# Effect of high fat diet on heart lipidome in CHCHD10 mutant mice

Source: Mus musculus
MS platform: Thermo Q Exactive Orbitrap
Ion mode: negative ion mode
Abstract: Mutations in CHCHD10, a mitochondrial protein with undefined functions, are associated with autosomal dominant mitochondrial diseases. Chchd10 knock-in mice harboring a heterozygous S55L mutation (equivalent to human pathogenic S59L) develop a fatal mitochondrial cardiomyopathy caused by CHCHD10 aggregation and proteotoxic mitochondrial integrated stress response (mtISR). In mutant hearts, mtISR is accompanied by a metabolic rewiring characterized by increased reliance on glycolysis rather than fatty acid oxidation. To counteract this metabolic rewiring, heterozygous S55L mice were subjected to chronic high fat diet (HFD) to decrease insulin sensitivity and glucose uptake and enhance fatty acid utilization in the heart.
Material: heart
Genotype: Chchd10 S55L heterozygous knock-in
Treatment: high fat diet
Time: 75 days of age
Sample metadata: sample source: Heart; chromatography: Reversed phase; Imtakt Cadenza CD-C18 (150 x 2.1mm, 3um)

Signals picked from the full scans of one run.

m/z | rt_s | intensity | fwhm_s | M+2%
282.0286 | 122 | 2.0e5 | 6 | -
319.0784 | 122 | 2.0e5 | 6 | -
407.0992 | 122 | 1.9e5 | 8 | -
298.0019 | 122 | 1.3e5 | 6 | -
306.0583 | 122 | 1.2e5 | 7 | -
639.2996 | 122 | 1.2e5 | 7 | -
292.0676 | 122 | 1.1e5 | 5 | -
266.9571 | 122 | 1.0e5 | 7 | -
310.0784 | 122 | 9.8e4 | 5 | -
266.0894 | 122 | 9.7e4 | 6 | -
390.1162 | 122 | 7.1e4 | 6 | -
363.1050 | 122 | 6.8e4 | 6 | -
265.0195 | 123 | 3.8e5 | 6 | -
276.0409 | 123 | 3.1e5 | 7 | -
208.9859 | 123 | 3.0e5 | 13 | -
320.0624 | 123 | 2.0e5 | 5 | -
302.0522 | 123 | 1.8e5 | 5 | -
1366.9768 | 123 | 1.3e5 | 9 | -
248.0401 | 123 | 1.3e5 | 5 | -
209.0667 | 123 | 8.8e4 | 5 | -
310.1148 | 123 | 8.6e4 | 5 | -
462.1920 | 123 | 8.1e4 | 7 | -
269.0880 | 124 | 4.6e5 | 9 | -
356.1218 | 124 | 2.5e5 | 7 | -
512.2691 | 124 | 1.8e5 | 9 | -
248.9248 | 124 | 1.2e5 | 7 | -
250.9226 | 124 | 1.1e5 | 7 | -
332.0968 | 124 | 1.1e5 | 5 | -
238.0760 | 124 | 8.5e4 | 6 | -
249.0618 | 124 | 7.6e4 | 5 | -
237.0618 | 124 | 7.3e4 | 3 | -
331.1151 | 124 | 5.4e4 | 6 | -
229.1557 | 124 | 5.3e4 | 5 | -
395.0613 | 126 | 6.2e5 | 6 | -
236.0212 | 126 | 4.4e5 | 7 | -
247.0633 | 126 | 3.7e5 | 6 | -
357.1058 | 126 | 3.6e5 | 9 | -
258.0500 | 126 | 2.9e5 | 7 | -
379.0877 | 126 | 2.9e5 | 7 | -
224.9575 | 126 | 2.2e5 | 8 | -
273.0497 | 126 | 1.9e5 | 7 | -
276.0776 | 126 | 1.7e5 | 7 | -
257.0759 | 126 | 1.3e5 | 11 | -
366.0510 | 126 | 1.2e5 | 7 | -
392.1206 | 126 | 1.0e5 | 5 | -
365.0910 | 126 | 9.7e4 | 6 | -
516.2919 | 126 | 9.2e4 | 6 | -
231.0320 | 127 | 3.0e5 | 6 | -
201.0382 | 127 | 2.8e5 | 7 | -
274.0336 | 127 | 1.1e5 | 5 | -
418.0933 | 127 | 9.4e4 | 6 | -
230.0355 | 127 | 8.1e4 | 6 | -
250.1299 | 127 | 7.9e4 | 5 | -
342.0881 | 127 | 7.6e4 | 9 | -
341.0800 | 127 | 6.5e4 | 5 | -
386.1146 | 127 | 5.9e4 | 8 | -
479.0232 | 127 | 5.8e4 | 6 | -
359.1254 | 128 | 1.1e5 | 9 | -
243.0682 | 128 | 6.5e4 | 6 | -
263.0090 | 128 | 6.2e4 | 6 | -
221.0125 | 128 | 6.0e4 | 9 | -
225.0996 | 128 | 5.8e4 | 29 | -
313.0999 | 129 | 2.4e5 | 8 | 34
498.2903 | 129 | 1.4e5 | 7 | -
319.1337 | 129 | 8.1e4 | 9 | -
391.1164 | 129 | 8.0e4 | 9 | -
355.1105 | 130 | 2.2e5 | 8 | -
367.1548 | 130 | 1.2e5 | 8 | -
402.1380 | 130 | 1.1e5 | 8 | -
331.0845 | 130 | 9.2e4 | 8 | -
236.0930 | 130 | 7.4e4 | 7 | -
279.0724 | 130 | 5.6e4 | 9 | -
323.0987 | 132 | 3.8e5 | 9 | -
269.0437 | 132 | 2.9e5 | 9 | 32
409.1656 | 132 | 1.3e5 | 11 | -
233.0670 | 132 | 1.1e5 | 12 | -
444.1486 | 132 | 8.6e4 | 7 | -
298.9434 | 134 | 9.0e4 | 6 | -
272.0781 | 135 | 8.8e4 | 7 | -
659.3963 | 137 | 6.5e4 | 8 | -
329.1151 | 142 | 1.2e5 | 8 | -
369.2289 | 143 | 1.6e5 | 12 | -
242.1769 | 154 | 2.1e5 | 10 | -
498.2909 | 154 | 1.1e5 | 19 | -
497.1688 | 154 | 8.1e4 | 20 | -
313.1204 | 154 | 7.9e4 | 27 | -
447.1355 | 158 | 1.6e5 | 10 | -
376.1775 | 162 | 1.2e5 | 9 | -
329.2343 | 162 | 1.1e5 | 10 | -
353.2344 | 162 | 7.4e4 | 9 | -
453.2872 | 172 | 1.1e5 | 10 | -
407.2814 | 172 | 1.0e5 | 10 | -
432.1787 | 180 | 6.0e4 | 10 | -
581.2421 | 191 | 1.2e5 | 11 | 10
785.4757 | 197 | 3.4e5 | 7 | 44
464.2773 | 197 | 2.7e5 | 10 | 6
499.2606 | 197 | 2.1e5 | 10 | -
472.2228 | 197 | 1.1e5 | 8 | -
488.2388 | 197 | 8.6e4 | 13 | -
407.2813 | 206 | 2.4e5 | 10 | 5
329.0478 | 207 | 5.5e5 | 8 | 7
375.0532 | 207 | 2.0e5 | 8 | 7
392.0437 | 207 | 1.4e5 | 8 | 6
365.0244 | 207 | 1.2e5 | 7 | 37
581.2422 | 212 | 2.7e5 | 10 | 8
431.1849 | 225 | 4.7e5 | 9 | 4
448.1753 | 225 | 2.4e5 | 9 | 3
421.1563 | 225 | 1.9e5 | 9 | 30
661.2780 | 231 | 1.2e5 | 11 | 7
265.1485 | 236 | 5.6e5 | 9 | 5
350.1262 | 236 | 5.6e4 | 9 | -
390.2409 | 248 | 9.2e4 | 9 | -
643.2906 | 255 | 2.8e5 | 9 | 7
581.2422 | 256 | 6.9e4 | 10 | -
586.3160 | 264 | 8.6e4 | 8 | -
817.2353 | 264 | 8.4e4 | 10 | -
295.2281 | 264 | 5.6e4 | 12 | -
677.2479 | 266 | 6.7e4 | 10 | -
739.2487 | 267 | 2.9e5 | 10 | -
704.2684 | 267 | 2.2e5 | 7 | 5
749.2474 | 267 | 1.6e5 | 10 | 6
755.2645 | 267 | 1.4e5 | 10 | -
1239.5859 | 267 | 1.4e5 | 7 | 32
703.2504 | 267 | 1.1e5 | 10 | -
755.2221 | 267 | 7.1e4 | 10 | -
837.2259 | 267 | 6.3e4 | 8 | 55
771.2377 | 267 | 5.8e4 | 10 | -
1261.5676 | 267 | 5.6e4 | 7 | -
239.1654 | 268 | 1.0e5 | 8 | -
719.2145 | 268 | 9.4e4 | 7 | -
807.2363 | 268 | 7.2e4 | 10 | -
718.2069 | 268 | 5.9e4 | 10 | -
544.2686 | 269 | 2.1e5 | 10 | 7
379.1566 | 270 | 1.1e5 | 21 | -
522.2625 | 270 | 6.7e4 | 8 | -
431.1285 | 270 | 5.6e4 | 16 | -
396.1465 | 272 | 1.4e5 | 21 | -
309.1747 | 273 | 1.5e5 | 9 | -
663.2764 | 273 | 8.1e4 | 7 | -
215.1654 | 274 | 8.6e4 | 9 | -
279.1639 | 275 | 1.6e5 | 9 | 6
520.2689 | 276 | 1.8e5 | 9 | -
555.2737 | 276 | 7.8e4 | 9 | -
498.2635 | 276 | 6.5e4 | 9 | -
481.2029 | 278 | 6.4e4 | 7 | -
645.3059 | 279 | 2.2e5 | 10 | 10
570.2853 | 281 | 7.8e4 | 10 | -
562.3163 | 284 | 2.1e5 | 12 | 7
391.2864 | 286 | 1.5e5 | 9 | 4
531.2740 | 289 | 1.2e5 | 9 | -
353.2011 | 293 | 9.1e4 | 9 | 4
317.2127 | 293 | 6.5e4 | 10 | -
563.2571 | 294 | 1.0e5 | 12 | -
474.2630 | 297 | 1.2e5 | 11 | -
575.2612 | 297 | 9.7e4 | 8 | -
1074.6072 | 299 | 5.7e4 | 6 | -
664.3031 | 300 | 5.2e5 | 9 | 9
512.2995 | 300 | 2.7e5 | 8 | -
732.2906 | 300 | 2.0e5 | 9 | 10
748.3063 | 300 | 2.0e5 | 9 | 11
742.2901 | 300 | 1.6e5 | 8 | -
538.3156 | 300 | 1.6e5 | 12 | -
696.2926 | 300 | 1.5e5 | 9 | -
697.3105 | 300 | 1.0e5 | 8 | -
758.2618 | 300 | 9.6e4 | 9 | -
764.2809 | 300 | 9.1e4 | 7 | -
810.2775 | 300 | 8.3e4 | 9 | -
826.2487 | 300 | 6.5e4 | 7 | -
816.2946 | 300 | 5.4e4 | 9 | -
629.3212 | 301 | 4.9e5 | 9 | 9
552.3099 | 301 | 3.0e5 | 8 | 4
602.3029 | 301 | 2.6e5 | 8 | 34
485.0692 | 301 | 2.1e5 | 8 | 12
1179.6637 | 301 | 1.6e5 | 7 | 23
760.2613 | 301 | 1.1e5 | 7 | -
397.2267 | 301 | 9.5e4 | 7 | -
689.2936 | 301 | 7.2e4 | 9 | -
800.2773 | 301 | 6.5e4 | 8 | -
670.2900 | 302 | 7.8e4 | 8 | 36
784.2630 | 302 | 5.4e4 | 8 | -
233.1546 | 303 | 1.3e5 | 84 | -
271.2282 | 303 | 1.0e5 | 17 | -
386.2374 | 304 | 2.5e5 | 8 | -
645.3053 | 304 | 2.3e5 | 10 | 10
570.2842 | 308 | 4.6e5 | 11 | -
410.1621 | 308 | 1.8e5 | 13 | -
393.1720 | 309 | 1.6e5 | 14 | -
445.1443 | 309 | 6.2e4 | 7 | -
248.9219 | 310 | 5.4e4 | 18 | -
295.2278 | 312 | 4.4e5 | 10 | -
653.3020 | 312 | 3.8e5 | 8 | 14
303.2328 | 312 | 1.3e5 | 9 | -
575.2610 | 312 | 9.5e4 | 6 | -
786.2757 | 312 | 8.7e4 | 7 | -
776.2759 | 312 | 7.2e4 | 8 | -
622.2553 | 313 | 4.6e5 | 8 | -
644.2370 | 313 | 2.6e5 | 9 | -
724.3059 | 313 | 2.5e5 | 9 | -
1091.6108 | 313 | 2.1e5 | 7 | -
323.1898 | 313 | 2.0e5 | 8 | -
